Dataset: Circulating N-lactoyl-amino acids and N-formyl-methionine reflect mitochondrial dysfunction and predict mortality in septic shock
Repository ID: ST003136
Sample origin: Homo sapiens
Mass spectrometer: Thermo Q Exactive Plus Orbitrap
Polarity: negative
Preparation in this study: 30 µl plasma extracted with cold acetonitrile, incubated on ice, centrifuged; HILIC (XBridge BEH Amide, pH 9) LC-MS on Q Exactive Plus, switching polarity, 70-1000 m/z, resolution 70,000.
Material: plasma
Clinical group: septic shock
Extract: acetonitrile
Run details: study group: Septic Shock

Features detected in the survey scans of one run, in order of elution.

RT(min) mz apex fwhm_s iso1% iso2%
4.54 102.056 9.2e5 5 - -
4.54 226.997 6.2e5 15 - -
4.54 256.060 5.7e5 7 - -
4.54 100.077 5.6e5 5 - -
4.54 176.057 3.8e5 6 - -
4.54 189.035 3.7e5 6 - -
4.54 126.056 3.0e5 6 - -
4.54 243.099 2.2e5 7 - -
4.54 204.088 2.1e5 6 - -
4.54 228.993 2.0e5 16 - -
4.54 258.056 2.0e5 6 - -
4.54 137.036 1.7e5 9 - -
4.54 351.074 1.6e5 20 - -
4.54 229.083 1.2e5 9 - -
4.54 859.829 1.1e5 11 - -
4.54 193.054 1.0e5 11 - -
4.54 189.495 8.2e4 7 - -
4.54 234.044 8.2e4 7 - -
4.54 528.193 8.0e4 12 - -
4.54 379.996 7.7e4 6 - -
4.54 236.971 7.5e4 7 - -
4.54 334.078 7.2e4 8 - -
4.56 363.081 7.4e5 5 - -
4.56 199.018 3.2e5 5 - -
4.56 150.040 2.8e5 7 - -
4.56 239.093 2.7e5 6 - -
4.56 285.062 2.5e5 9 - -
4.56 373.064 2.3e5 9 - -
4.56 383.167 1.6e5 6 - -
4.56 155.046 1.2e5 9 - -
4.56 217.048 1.1e5 5 - -
4.56 482.170 1.0e5 7 - -
4.56 281.126 9.3e4 8 - -
4.56 174.041 9.0e4 25 - -
4.56 278.093 8.2e4 8 - -
4.58 326.074 1.4e6 6 10 -
4.58 120.997 1.4e6 6 - -
4.58 146.046 1.3e6 7 5 -
4.58 102.020 1.2e6 8 - -
4.58 77.021 1.2e6 5 - -
